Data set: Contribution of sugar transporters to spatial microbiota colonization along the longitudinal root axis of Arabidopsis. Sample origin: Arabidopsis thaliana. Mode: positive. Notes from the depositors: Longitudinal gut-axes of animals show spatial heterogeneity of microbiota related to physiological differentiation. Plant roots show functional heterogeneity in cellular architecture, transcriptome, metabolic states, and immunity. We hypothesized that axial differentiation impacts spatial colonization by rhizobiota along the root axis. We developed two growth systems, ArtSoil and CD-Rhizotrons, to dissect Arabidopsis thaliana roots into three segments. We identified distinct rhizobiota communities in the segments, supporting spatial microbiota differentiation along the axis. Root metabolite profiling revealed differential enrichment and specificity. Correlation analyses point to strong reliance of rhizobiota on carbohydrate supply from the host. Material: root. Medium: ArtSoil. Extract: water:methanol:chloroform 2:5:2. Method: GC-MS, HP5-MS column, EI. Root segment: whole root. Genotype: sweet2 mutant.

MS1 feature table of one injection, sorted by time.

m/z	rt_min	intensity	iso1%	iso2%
260.1	14.60	5.5e3	-	-
215.1	14.60	5.4e3	-	-
86.0	14.60	5.4e3	-	-
289.1	14.60	4.5e3	-	-
85.0	14.60	4.3e3	-	-
257.1	14.60	3.9e3	-	-
315.1	14.60	3.7e3	-	-
70.0	14.60	3.7e3	-	-
113.0	14.60	3.4e3	-	-
161.0	14.60	3.2e3	-	-
199.0	14.60	2.9e3	-	-
144.0	14.60	2.8e3	-	-
406.1	14.60	2.8e3	36	22
87.0	14.60	2.7e3	-	-
272.0	14.60	2.5e3	-	-
285.0	14.60	2.3e3	-	-
212.9	14.60	1.8e3	-	-
227.0	14.60	1.8e3	-	-
172.1	14.60	1.6e4	-	-
258.1	14.60	1.5e4	-	-
202.1	14.60	1.5e4	-	-
101.0	14.60	1.0e4	-	-
175.0	14.60	7.6e3	-	-
102.1	14.60	7.5e3	-	-
115.0	14.60	7.2e3	-	-
158.0	14.60	6.6e3	-	-
288.1	14.60	6.0e3	-	-
242.1	14.60	5.9e3	-	-
302.1	14.60	5.0e3	-	-
186.0	14.60	4.7e3	-	-
329.1	14.60	3.8e3	-	-
141.0	14.60	3.1e3	-	-
314.1	14.60	3.1e3	-	-
135.0	14.60	3.1e3	-	-
304.1	14.60	3.1e3	-	-
155.0	14.60	2.9e3	-	-
208.0	14.60	2.2e3	-	-
241.0	14.60	2.1e3	-	-
198.1	14.60	4.3e3	-	-
200.0	14.60	4.1e3	-	-
192.1	14.60	3.8e3	-	-
214.1	14.60	2.9e3	-	-
128.0	14.60	2.8e3	-	-
170.0	14.60	2.6e3	-	-
176.0	14.60	2.0e3	-	-
168.0	14.60	1.7e3	-	-
231.1	14.61	8.4e3	-	-
163.0	14.61	5.5e3	17	-
366.2	14.61	4.9e3	-	-
270.0	14.61	2.2e3	-	-
129.0	14.61	1.5e4	-	-
84.0	14.61	7.6e3	-	-
221.1	14.61	6.9e3	-	-
216.1	14.61	5.7e3	-	-
118.0	14.61	3.9e3	-	-
350.1	14.61	3.5e3	33	22
145.0	14.61	3.4e3	-	-
376.1	14.61	3.3e3	-	-
82.0	14.61	2.1e3	-	-
300.1	14.61	2.1e3	-	-
193.0	14.61	2.1e3	-	-
263.1	14.61	1.4e4	30	18
89.0	14.61	1.4e4	12	-
335.1	14.61	1.1e4	-	-
114.0	14.61	8.2e3	-	-
336.1	14.61	5.6e3	37	17
291.1	14.61	5.3e3	-	-
119.0	14.61	3.1e3	-	-
232.0	14.61	2.9e3	-	-
256.1	14.61	2.9e3	-	-
177.0	14.61	2.8e3	-	-
268.1	14.61	1.8e3	-	-
554.3	14.62	4.6e3	51	-
464.2	14.62	3.0e3	-	-
466.2	14.62	2.8e3	-	-
390.2	14.62	2.2e3	-	-
404.1	14.63	1.9e3	-	-
428.2	14.64	1.4e4	41	26
403.2	14.64	4.5e3	-	-
503.2	14.64	4.2e3	49	28
294.1	14.64	3.2e3	-	-
235.0	14.65	1.9e3	-	-
160.0	14.65	7.2e3	-	-
303.1	14.67	3.6e3	-	-
435.2	14.68	1.9e3	43	-
317.1	14.68	1.8e3	-	-
257.0	14.69	2.3e3	-	-
397.1	14.70	1.8e3	-	-
369.1	14.70	1.8e3	40	29
97.0	14.74	5.6e3	-	-
556.3	14.74	2.2e3	-	-
84.0	14.75	6.8e3	-	-
112.0	14.75	5.3e3	-	-
237.1	14.75	4.2e3	-	-
153.0	14.75	2.7e3	-	-
273.1	14.75	2.6e3	-	-
121.0	14.75	1.9e3	-	-
169.0	14.75	1.6e4	-	-
358.2	14.75	1.5e4	-	-
331.1	14.75	1.5e4	-	-
